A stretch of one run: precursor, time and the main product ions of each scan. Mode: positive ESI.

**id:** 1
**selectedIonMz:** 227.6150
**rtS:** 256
#Product m/z;I
183.1020;999
166.0760;318
182.0945;182
184.1063;180
181.0862;146
172.0387;109
199.0733;106
116.0505;73
167.0798;62
165.0709;60
144.0442;58
168.0782;48
157.0863;33
92.0568;33
180.0813;32
146.0593;26
140.0608;25
185.1094;20
END

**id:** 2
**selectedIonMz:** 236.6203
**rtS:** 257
#Product m/z;I
183.1022;999
166.0756;199
184.1068;169
182.0956;159
172.0390;102
199.0728;96
181.0868;80
144.0441;58
167.0791;48
165.0694;38
92.0557;38
116.0513;36
146.0602;34
180.0806;26
168.0799;23
174.0551;20
END

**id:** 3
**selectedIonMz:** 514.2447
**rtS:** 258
#Product m/z;I
211.1335;999
211.0969;176
212.1368;155
197.1177;128
210.1271;111
183.1033;38
227.1290;35
210.0924;21
196.1108;20
END

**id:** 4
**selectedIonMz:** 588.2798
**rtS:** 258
#Product m/z;I
281.1391;999
220.1096;975
255.1223;786
508.2328;687
221.1159;559
237.1122;534
207.1024;478
183.1019;454
233.1174;450
552.2615;415
544.2569;365
235.1331;362
263.1289;352
510.2460;333
534.2505;317
570.2675;294
522.2475;250
301.1271;248
211.1326;230
509.2340;229
282.1435;197
197.1166;196
END

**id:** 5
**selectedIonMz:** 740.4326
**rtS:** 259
#Product m/z;I
270.1813;999
383.2676;362
171.1128;333
143.1188;324
327.0996;259
183.1045;241
180.1022;219
271.1832;210
494.1895;205
388.2526;200
213.1600;197
225.1581;195
275.1682;167
258.1436;160
355.2693;140
120.0823;132
216.0958;128
363.1674;127
257.1601;126
185.1635;125
166.0854;117
197.1157;116
END

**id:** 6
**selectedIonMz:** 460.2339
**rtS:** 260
#Product m/z;I
197.1181;999
198.1199;154
196.1109;108
183.1029;103
END

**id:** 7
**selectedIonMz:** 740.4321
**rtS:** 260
#Product m/z;I
270.1792;999
183.1039;596
171.1111;284
180.1025;250
327.0975;247
434.1716;218
187.1053;200
309.1063;191
452.1874;178
494.1957;172
143.1207;165
363.1713;157
454.3036;149
197.1276;133
304.1690;133
260.1046;130
310.1068;128
383.2639;127
86.0975;124
275.1732;124
295.1093;119
327.2451;107
END

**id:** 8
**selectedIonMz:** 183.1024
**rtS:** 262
#Product m/z;I
183.1024;999
181.0870;760
166.0760;703
167.0773;184
180.0809;154
168.0780;120
165.0680;113
142.0736;62
144.0787;56
169.0638;54
153.0705;50
116.0603;48
154.0776;40
152.0601;39
156.0905;37
141.0670;36
164.0588;35
155.0832;31
130.0721;27
117.0636;23
157.0905;19
END

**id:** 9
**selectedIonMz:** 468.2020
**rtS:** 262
#Product m/z;I
183.1021;999
184.1055;122
182.0959;103
END

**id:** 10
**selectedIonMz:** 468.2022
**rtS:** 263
#Product m/z;I
183.1022;999
184.1056;121
182.0959;108
END

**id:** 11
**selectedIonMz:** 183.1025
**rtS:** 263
#Product m/z;I
183.1015;999
166.0749;749
181.0867;729
167.0778;329
165.0686;317
168.0791;172
180.0839;160
140.0601;115
155.0841;91
153.0674;84
152.0590;58
130.0693;56
116.0657;55
164.0632;53
139.0561;48
144.0780;39
143.0762;38
168.0528;36
142.0727;36
115.0515;32
141.0620;31
113.0305;30
END

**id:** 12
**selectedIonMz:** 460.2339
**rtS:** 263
#Product m/z;I
197.1179;999
183.1024;171
211.0974;120
196.1122;118
198.1221;109
182.0963;43
184.1057;24
212.0998;22
211.1324;21
END

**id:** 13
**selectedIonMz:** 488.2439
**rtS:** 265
#Product m/z;I
488.2458;999
183.1020;739
172.0424;278
470.2350;177
311.2007;143
197.1167;124
184.1036;100
126.0364;84
199.0967;80
237.0829;60
198.1190;59
238.0865;59
182.0956;53
471.2405;52
215.1424;43
312.2041;42
355.2643;40
233.1543;35
147.1182;33
145.0993;33
184.0409;30
369.1706;30
END

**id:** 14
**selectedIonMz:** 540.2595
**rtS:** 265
#Product m/z;I
235.1335;999
540.2592;501
236.1391;284
183.1028;125
234.1268;107
220.1090;104
398.1967;87
237.1438;68
184.1055;36
211.1317;28
399.1982;25
426.1913;25
221.1126;21
251.1321;20
END

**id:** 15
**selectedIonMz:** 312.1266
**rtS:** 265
#Product m/z;I
197.1182;999
183.1031;171
198.1214;138
196.1109;134
230.1533;82
182.0948;73
181.0889;47
184.1050;47
120.0798;47
278.0627;31
145.0838;31
155.0825;26
146.0604;25
195.1029;25
122.0592;22
199.1224;20
230.0860;20
END

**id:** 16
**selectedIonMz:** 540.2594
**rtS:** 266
#Product m/z;I
235.1335;999
236.1394;510
540.2588;449
398.1962;306
220.1098;134
234.1264;104
426.1909;94
399.1998;86
237.1461;66
183.1026;55
268.1316;41
397.1891;37
221.1136;28
427.1924;27
148.0605;27
211.1338;26
END

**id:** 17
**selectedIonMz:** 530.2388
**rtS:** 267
#Product m/z;I
225.1125;999
183.1022;337
197.1173;317
226.1158;149
224.1063;104
198.1202;66
184.0858;65
528.3398;47
156.0761;33
182.0947;29
299.1472;26
196.1108;22
END

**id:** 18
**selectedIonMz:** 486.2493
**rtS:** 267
#Product m/z;I
197.1193;999
198.1211;475
196.1116;230
183.1020;46
182.0947;32
199.1245;27
END

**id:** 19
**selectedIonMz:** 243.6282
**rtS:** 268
#Product m/z;I
183.1023;999
197.1183;342
182.0955;188
184.1060;152
198.1217;70
196.1106;49
181.0869;49
166.0768;41
169.0881;39
163.0617;32
146.0603;27
END

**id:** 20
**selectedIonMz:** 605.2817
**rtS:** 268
#Product m/z;I
211.0972;999
211.1337;336
212.0999;123
183.1030;92
210.0913;89
197.1192;72
212.1363;62
235.1340;36
315.1457;34
210.1281;32
230.1549;25
180.1014;24
184.1043;22
184.0873;21
440.2481;21
END

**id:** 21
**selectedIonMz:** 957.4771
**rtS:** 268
#Product m/z;I
183.1023;999
197.1185;662
225.1114;194
198.1219;183
182.0958;117
184.1080;114
488.2994;64
486.2501;62
489.3050;60
472.2384;57
196.1128;55
488.2628;45
552.2195;44
494.2098;42
487.2466;39
281.1317;33
452.3146;31
485.2473;30
407.3295;29
423.1780;28
495.2220;28
489.2455;27
END

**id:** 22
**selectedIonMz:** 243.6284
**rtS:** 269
#Product m/z;I
183.1030;999
197.1182;225
182.0957;206
184.1049;147
198.1232;69
196.1149;36
181.0927;34
170.0877;27
185.1104;25
163.0591;24
168.0847;24
162.0525;23
166.0768;23
157.0888;21
99.0628;20
END

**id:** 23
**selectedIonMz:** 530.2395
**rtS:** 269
#Product m/z;I
225.1129;999
183.1026;272
226.1162;135
184.0868;82
224.1062;81
182.0967;25
END

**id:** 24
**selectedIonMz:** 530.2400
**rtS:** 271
#Product m/z;I
225.1131;999
183.1029;320
226.1157;145
224.1074;97
184.0872;77
182.0950;41
239.1275;21
END

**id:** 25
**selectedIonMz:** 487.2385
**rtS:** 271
#Product m/z;I
197.1183;999
198.1213;241
371.2585;215
353.2464;102
183.1029;81
372.2629;40
196.1126;33
335.2373;32
182.0950;24
END

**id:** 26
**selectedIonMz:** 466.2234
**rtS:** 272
#Product m/z;I
197.1181;999
183.1032;430
198.1217;172
182.0969;134
196.1120;124
184.1060;61
199.1009;58
237.1103;25
466.2194;21
END

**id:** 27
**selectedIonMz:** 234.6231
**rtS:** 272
#Product m/z;I
183.1024;999
197.1187;649
181.0871;162
182.0940;143
184.1054;142
172.0403;117
144.0453;104
196.1127;94
198.1182;79
166.0731;79
200.1058;70
168.0790;55
173.0437;55
155.0817;51
91.0468;48
92.0563;45
199.0711;40
164.0680;39
154.0631;39
199.1240;35
129.0547;33
117.0538;32
END

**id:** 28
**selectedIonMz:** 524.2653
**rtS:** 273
#Product m/z;I
235.1342;999
524.2638;388
236.1379;307
197.1177;228
429.2322;212
220.1134;180
355.2657;173
337.2514;159
234.1278;151
411.2167;140
447.2405;104
225.1136;100
183.1008;73
393.2119;71
198.1218;70
268.1316;66
522.2567;59
356.2678;58
255.1267;52
509.1852;49
201.1618;49
227.1818;49
END

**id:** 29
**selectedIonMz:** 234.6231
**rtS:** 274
#Product m/z;I
183.1017;999
197.1183;680
182.0961;222
184.1059;153
198.1235;142
181.0870;127
144.0447;120
172.0380;108
116.0520;106
200.1035;87
166.0784;62
155.0858;43
168.0817;40
92.0519;37
153.0703;30
171.0758;29
145.0492;29
180.0801;29
169.0883;28
196.1116;28
91.0493;28
199.0796;27
END

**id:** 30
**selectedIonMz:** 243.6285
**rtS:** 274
#Product m/z;I
183.1025;999
197.1180;852
182.0951;226
172.0391;218
198.1219;160
184.1069;155
99.0637;113
196.1115;112
144.0448;96
200.1061;83
181.0868;79
116.0492;68
91.0487;60
166.0750;44
163.0637;37
169.0883;32
155.0838;29
146.0597;27
180.0815;26
170.0782;24
92.0532;24
173.0424;22
END

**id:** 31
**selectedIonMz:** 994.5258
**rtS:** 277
#Product m/z;I
373.2740;999
355.2635;440
408.3113;262
374.2776;229
391.2842;94
356.2674;87
781.5635;68
506.2794;58
409.3158;55
426.3236;52
413.2680;40
782.5635;38
375.2798;37
879.5295;29
392.2897;27
END

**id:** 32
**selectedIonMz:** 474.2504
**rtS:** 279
#Product m/z;I
183.1030;999
197.1185;296
474.2497;160
184.1065;146
182.0971;60
211.1333;51
198.1216;44
196.1122;43
459.2240;26
END

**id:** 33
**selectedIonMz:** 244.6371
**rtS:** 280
#Product m/z;I
183.1039;999
182.0960;244
184.1067;143
181.0851;131
197.1215;129
170.0804;88
200.1077;82
159.0672;76
169.0854;74
211.1006;73
166.0747;70
129.0601;70
157.0793;70
216.0980;70
158.0590;65
131.0662;63
131.0870;56
172.0618;55
112.0842;55
198.1196;55
175.0609;53
183.1364;52
END

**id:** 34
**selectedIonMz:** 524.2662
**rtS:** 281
#Product m/z;I
235.1341;999
524.2657;758
236.1400;363
234.1274;96
220.1107;78
237.1445;47
268.1326;24
END

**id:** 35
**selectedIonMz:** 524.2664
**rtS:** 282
#Product m/z;I
235.1341;999
524.2662;617
236.1402;384
234.1276;108
220.1107;82
237.1445;49
331.0820;36
268.1321;25
221.1161;23
END

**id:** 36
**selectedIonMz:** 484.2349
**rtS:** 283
#Product m/z;I
197.1185;999
196.1121;156
198.1222;124
195.1032;70
183.1020;63
301.1285;36
182.0946;21
255.1225;21
END

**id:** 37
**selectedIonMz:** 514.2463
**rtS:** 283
#Product m/z;I
225.1135;999
183.1030;324
226.1171;142
224.1073;91
184.0878;76
182.0964;31
END

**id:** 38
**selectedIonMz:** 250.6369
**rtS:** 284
#Product m/z;I
197.1191;999
196.1125;228
198.1223;186
211.1346;100
212.1394;35
183.1038;29
182.0954;26
199.1261;21
181.0883;21
END

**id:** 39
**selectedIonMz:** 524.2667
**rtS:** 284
#Product m/z;I
235.1345;999
524.2667;674
236.1401;327
234.1275;209
522.2487;108
220.1111;93
396.1828;87
211.0992;62
485.3747;60
521.3953;57
503.3846;51
486.3792;46
522.3998;44
397.1856;41
225.1133;37
237.1454;35
424.1778;35
504.3878;33
331.0861;23
183.1023;22
268.1302;21
339.2697;21
END

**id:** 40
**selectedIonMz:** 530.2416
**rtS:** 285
#Product m/z;I
225.1136;999
183.1030;301
226.1173;148
224.1077;106
241.1088;84
184.0886;76
156.0772;43
182.0964;39
512.3511;28
END

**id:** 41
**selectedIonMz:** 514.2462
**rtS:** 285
#Product m/z;I
225.1139;999
183.1031;335
226.1174;146
224.1077;117
184.0872;82
182.0980;48
END

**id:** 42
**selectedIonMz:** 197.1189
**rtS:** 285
#Product m/z;I
197.1188;999
155.0844;547
182.0949;419
181.0873;202
154.0784;175
195.1036;121
166.0760;115
168.0914;75
156.0873;75
183.0992;59
153.0688;48
167.0819;46
180.0863;46
165.0706;29
194.0974;27
130.0656;17
128.0632;13
152.0617;13
END

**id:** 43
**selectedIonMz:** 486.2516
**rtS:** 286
#Product m/z;I
197.1192;999
198.1220;253
196.1124;122
END

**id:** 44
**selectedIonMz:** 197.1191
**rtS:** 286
#Product m/z;I
197.1192;999
182.0956;648
155.0847;619
181.0877;309
154.0773;224
166.0762;133
156.0880;103
195.1027;103
183.0995;97
153.0695;68
167.0817;57
180.0803;48
168.0911;33
129.0682;22
165.0681;21
169.0957;17
152.0634;17
194.0967;16
139.0534;15
END

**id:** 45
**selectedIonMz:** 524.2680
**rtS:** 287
#Product m/z;I
235.1346;999
524.2668;494
236.1401;335
234.1280;101
220.1110;98
237.1446;41
237.1140;28
268.1311;24
221.1162;21
END

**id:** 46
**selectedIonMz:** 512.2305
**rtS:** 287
#Product m/z;I
225.1138;999
183.1030;326
226.1167;137
224.1079;90
184.0874;81
184.1030;53
182.0971;35
255.1242;31
211.1346;30
197.1203;25
386.1622;24
END

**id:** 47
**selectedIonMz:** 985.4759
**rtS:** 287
#Product m/z;I
197.1185;999
211.0986;482
211.1360;263
183.1026;242
198.1232;183
500.2338;101
225.1150;71
196.1132;54
212.1039;51
210.0911;48
501.2676;43
522.2102;43
537.3417;42
184.1055;40
482.2206;39
514.2471;39
525.2685;38
486.2495;31
499.2503;31
428.2977;28
544.2025;26
212.1360;26
END

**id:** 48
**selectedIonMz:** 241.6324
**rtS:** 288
#Product m/z;I
197.1193;999
183.1020;288
211.1346;168
98.0587;159
196.1140;148
198.1233;128
172.0445;88
165.0737;75
182.0968;66
128.0494;56
106.0724;54
188.0372;43
199.1228;42
174.0577;41
170.0945;39
146.0576;35
163.0631;35
212.1362;34
167.0763;32
239.1263;32
129.0513;30
195.1038;29
END

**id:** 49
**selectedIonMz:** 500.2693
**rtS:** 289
#Product m/z;I
211.1355;999
197.1196;216
212.1388;172
210.1293;112
500.2688;98
196.1136;60
198.1230;29
211.1009;20
END

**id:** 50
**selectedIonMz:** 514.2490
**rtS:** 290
#Product m/z;I
225.1147;999
183.1039;229
226.1182;147
224.1086;92
184.0885;57
182.0979;25
END

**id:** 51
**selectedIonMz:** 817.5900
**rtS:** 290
#Product m/z;I
355.2655;999
373.2772;424
356.2697;244
337.2544;136
374.2793;121
159.1183;74
353.2496;35
313.2177;31
319.2423;30
357.2726;27
371.2612;26
161.1329;23
343.2668;22
173.1330;22
338.2596;22
181.1246;22
195.1385;21
135.1178;21
213.1648;21
207.1412;21
199.1505;20
END

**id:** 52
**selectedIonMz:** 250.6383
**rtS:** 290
#Product m/z;I
197.1200;999
98.0568;309
196.1133;230
198.1222;161
211.1364;160
106.0720;156
183.1037;77
166.0784;61
212.1373;58
172.0435;51
182.0983;49
144.0453;47
214.1228;44
99.0606;37
177.0853;34
210.1272;33
195.1039;33
156.0857;32
162.0564;31
167.0816;27
134.0621;25
165.0712;25
END

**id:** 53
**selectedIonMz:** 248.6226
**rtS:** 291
#Product m/z;I
197.1200;999
211.1358;180
183.1042;180
198.1231;166
98.0577;147
196.1119;112
182.0966;81
166.0784;52
214.1247;48
156.0913;47
195.1023;41
167.0873;38
116.0502;36
146.0609;36
170.0943;35
212.1391;33
106.0712;30
165.0753;29
155.0823;27
153.0733;26
181.0849;26
172.0438;25
END

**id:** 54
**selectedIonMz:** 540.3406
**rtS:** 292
#Product m/z;I
235.1357;999
253.1461;992
195.1037;535
236.1411;369
183.1034;196
220.1122;153
254.1480;146
398.2017;143
252.1371;141
132.1039;96
234.1299;94
211.1357;88
194.0972;84
537.2316;84
225.1159;84
251.1315;83
180.1018;76
538.2391;63
397.1902;57
237.1451;54
255.1264;49
197.1196;45
END

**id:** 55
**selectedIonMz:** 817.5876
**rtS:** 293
#Product m/z;I
355.2652;999
373.2755;640
353.2495;275
356.2689;258
337.2545;154
374.2798;153
371.2613;115
389.2710;97
354.2533;90
335.2393;84
159.1188;53
391.2861;46
245.1553;44
271.1716;42
338.2584;41
161.1337;39
357.2714;38
372.2638;36
319.2443;29
390.2758;28
193.1227;25
336.2441;25
END

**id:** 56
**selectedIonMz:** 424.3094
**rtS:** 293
#Product m/z;I
353.2504;999
335.2403;630
355.2652;576
371.2596;344
245.1564;300
317.2289;282
354.2519;230
297.1883;211
271.1715;176
253.1606;175
225.1653;163
145.1023;162
336.2444;155
159.1178;155
356.2660;144
209.1324;129
235.1522;120
311.2014;118
337.2516;117
227.1414;113
243.1368;113
173.1339;110
END

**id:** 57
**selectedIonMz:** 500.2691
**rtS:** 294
#Product m/z;I
211.1352;999
197.1196;717
212.1389;119
210.1294;103
196.1129;97
198.1230;72
500.2705;31
487.2635;28
211.0975;24
END

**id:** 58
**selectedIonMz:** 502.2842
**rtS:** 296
#Product m/z;I
197.1194;999
211.0986;902
211.1351;794
502.2841;542
212.1024;210
196.1135;179
212.1379;144
198.1233;141
183.1042;90
210.1291;80
184.0868;51
210.0917;50
179.0933;32
487.2615;29
488.2663;27
END

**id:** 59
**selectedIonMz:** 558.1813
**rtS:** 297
#Product m/z;I
285.0429;999
197.1187;221
183.1045;149
286.0448;133
284.0331;99
211.0979;97
263.0600;88
287.0384;63
303.0561;58
253.1460;54
211.1364;51
184.1065;43
269.1373;40
556.1872;39
540.1642;37
274.1451;33
460.2159;28
198.1227;27
264.0667;25
538.1900;24
430.0998;24
271.1191;21
END

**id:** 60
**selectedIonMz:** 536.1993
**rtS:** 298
#Product m/z;I
263.0607;999
264.0635;140
262.0550;108
197.1190;97
183.1033;76
235.1346;45
265.0592;41
181.0875;24
245.0498;24
END

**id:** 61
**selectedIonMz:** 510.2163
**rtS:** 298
#Product m/z;I
225.1141;999
224.1087;258
184.0876;180
183.1034;161
447.2474;71
183.0829;65
465.2539;61
226.1172;51
483.2660;38
197.1197;37
429.2358;29
END

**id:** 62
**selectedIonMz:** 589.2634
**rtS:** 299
#Product m/z;I
316.1233;999
209.0828;917
197.1192;370
211.1339;282
227.0925;272
314.1292;271
220.1099;258
183.1014;241
317.1266;236
211.0968;198
315.1254;191
377.1515;159
230.1554;155
318.1178;155
281.1395;150
210.0861;144
263.1329;143
508.2335;127
570.2553;126
225.1105;118
264.1327;115
509.2336;101
END

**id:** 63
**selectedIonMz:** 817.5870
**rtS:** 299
#Product m/z;I
355.2646;999
373.2752;663
356.2680;241
391.2860;179
374.2785;161
337.2543;149
159.1176;65
392.2890;47
338.2572;38
319.2431;33
357.2713;32
161.1332;27
343.2647;26
173.1332;23
375.2817;20
END

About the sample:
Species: Mus musculus
Mass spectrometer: impact
Study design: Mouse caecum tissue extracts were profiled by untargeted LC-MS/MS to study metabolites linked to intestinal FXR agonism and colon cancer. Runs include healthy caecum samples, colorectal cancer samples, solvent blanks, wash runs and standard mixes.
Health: healthy
Method: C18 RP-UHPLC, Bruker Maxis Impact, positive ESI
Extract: methanol-water (1:1)
Material: caecum tissue
Dataset: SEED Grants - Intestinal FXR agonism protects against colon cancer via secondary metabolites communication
